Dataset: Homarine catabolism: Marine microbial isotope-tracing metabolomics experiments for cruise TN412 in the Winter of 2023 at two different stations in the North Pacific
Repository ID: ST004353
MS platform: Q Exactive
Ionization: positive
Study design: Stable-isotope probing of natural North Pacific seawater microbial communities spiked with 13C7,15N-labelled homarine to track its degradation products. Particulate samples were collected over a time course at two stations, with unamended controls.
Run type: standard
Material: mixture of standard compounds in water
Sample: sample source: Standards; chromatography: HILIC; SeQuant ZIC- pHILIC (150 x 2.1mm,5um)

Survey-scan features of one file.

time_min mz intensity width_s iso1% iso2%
1.53 71.050 1.9e5 12 - -
1.53 225.073 9.4e4 11 - -
1.53 113.060 7.8e4 10 - -
1.53 250.129 5.1e4 9 - -
1.53 97.089 4.6e4 22 - -
1.53 333.080 3.5e4 17 - -
1.53 170.027 3.2e4 4 - -
1.53 169.086 3.1e4 10 - -
1.55 268.212 1.6e5 12 - -
1.55 276.144 1.2e5 11 - -
1.55 204.123 1.2e5 7 - -
1.55 187.097 1.1e5 8 - -
1.55 274.274 8.3e4 72 - -
1.55 279.093 6.6e4 26 - -
1.55 293.179 5.4e4 13 - -
1.55 192.138 4.1e4 8 - -
1.55 404.207 3.9e4 19 - -
1.55 410.239 3.9e4 9 - -
1.55 303.144 3.6e4 15 - -
1.55 290.160 3.4e4 10 - -
1.55 450.234 3.3e4 8 - -
1.55 369.200 3.3e4 15 - -
1.55 223.108 3.2e4 5 - -
1.55 252.026 2.8e4 6 - -
1.56 241.105 1.2e5 7 - -
1.56 119.071 1.2e5 5 - -
1.56 261.133 9.4e4 13 - -
1.56 262.129 6.7e4 11 - -
1.56 346.186 3.7e4 6 - -
1.56 123.044 3.4e4 7 - -
1.56 304.176 3.4e4 6 - -
1.56 288.013 3.2e4 6 - -
1.56 239.149 2.8e4 13 - -
1.58 335.207 1.9e5 11 - -
1.58 217.160 1.9e5 10 - -
1.58 129.055 1.1e5 11 - -
1.58 175.179 9.7e4 11 - -
1.58 266.243 9.0e4 11 - -
1.58 277.155 8.2e4 16 - -
1.58 158.154 6.5e4 15 - -
1.58 236.149 6.3e4 6 - -
1.58 82.066 5.7e4 19 - -
1.58 285.140 5.5e4 16 - -
1.58 357.189 5.3e4 8 - -
1.58 216.095 4.9e4 13 - -
1.58 145.122 4.8e4 8 - -
1.58 201.112 4.2e4 10 - -
1.58 117.066 3.3e4 7 - -
1.58 131.086 3.2e4 14 - -
1.58 436.218 3.1e4 6 - -
1.58 167.107 3.0e4 15 - -
1.59 336.238 1.2e5 16 - -
1.59 206.102 8.8e4 10 - -
1.59 249.153 7.8e4 11 - -
1.59 219.106 7.7e4 8 - -
1.59 378.176 6.9e4 10 - -
1.59 218.139 5.9e4 11 - -
1.59 241.134 5.5e4 17 - -
1.59 222.134 4.9e4 8 - -
1.59 199.097 4.8e4 8 - -
1.59 232.154 4.6e4 10 - -
1.59 346.222 3.8e4 7 - -
1.59 289.128 3.5e4 12 - -
1.59 200.128 3.3e4 10 - -
1.59 111.117 3.2e4 8 - -
1.61 227.089 1.1e5 8 - -
1.61 291.180 8.8e4 18 - -
1.61 107.071 8.6e4 8 - -
1.61 165.195 7.7e4 9 - -
1.61 274.165 6.1e4 10 - -
1.61 366.176 6.0e4 12 - -
1.61 205.107 5.9e4 7 - -
1.61 112.421 5.1e4 21 - -
1.61 155.070 5.0e4 8 - -
1.61 519.322 4.4e4 14 - -
1.61 98.985 4.0e4 9 - -
1.61 337.047 3.5e4 42 - -
1.61 215.164 3.0e4 14 - -
1.61 65.027 2.7e4 7 - -
1.62 151.097 1.7e5 11 - -
1.62 119.071 1.6e5 5 - -
1.62 89.060 9.8e4 13 - -
1.62 197.165 7.0e4 10 - -
1.62 171.154 5.0e4 13 - -
1.62 147.102 3.8e4 7 - -
1.64 201.076 2.0e5 8 - -
1.64 86.097 1.1e5 188 - -
1.64 338.217 1.0e5 6 - -
1.64 180.160 9.4e4 20 - -
1.64 378.212 6.7e4 24 - -
1.64 406.207 5.7e4 9 - -
1.64 231.123 5.1e4 24 - -
1.64 254.136 4.9e4 6 - -
1.64 392.228 4.9e4 13 - -
1.64 276.160 4.4e4 12 - -
1.64 111.081 4.4e4 20 - -
1.64 91.042 4.3e4 35 - -
1.64 286.213 3.7e4 8 - -
1.64 239.149 3.3e4 13 - -
1.65 103.039 1.8e5 8 - -
